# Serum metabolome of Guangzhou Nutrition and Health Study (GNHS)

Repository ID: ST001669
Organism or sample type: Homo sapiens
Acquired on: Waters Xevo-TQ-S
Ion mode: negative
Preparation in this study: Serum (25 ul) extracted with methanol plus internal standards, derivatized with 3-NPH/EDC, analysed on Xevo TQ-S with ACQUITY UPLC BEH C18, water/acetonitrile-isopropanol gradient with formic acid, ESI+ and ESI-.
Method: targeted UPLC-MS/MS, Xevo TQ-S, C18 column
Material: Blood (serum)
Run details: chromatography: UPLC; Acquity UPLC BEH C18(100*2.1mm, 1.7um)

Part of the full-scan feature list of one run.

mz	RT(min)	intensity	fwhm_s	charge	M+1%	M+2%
222.000	4.48	1.6e5	3	-	-	-
252.000	4.51	8.0e4	3	-	-	-
223.900	4.55	2.2e4	4	-	-	-
222.000	4.64	1.2e4	1	-	-	-
223.900	4.65	2.3e4	4	-	-	-
316.000	4.67	7.6e4	2	-	-	-
316.000	4.73	6.1e4	3	-	-	-
252.000	4.74	3.4e4	3	-	-	-
316.000	4.77	5.7e3	1	-	-	-
258.000	4.81	2.1e3	1	-	-	-
222.000	4.82	3.3e4	3	-	-	-
223.900	4.87	3.1e4	3	-	-	-
316.000	4.92	1.4e3	1	-	-	-
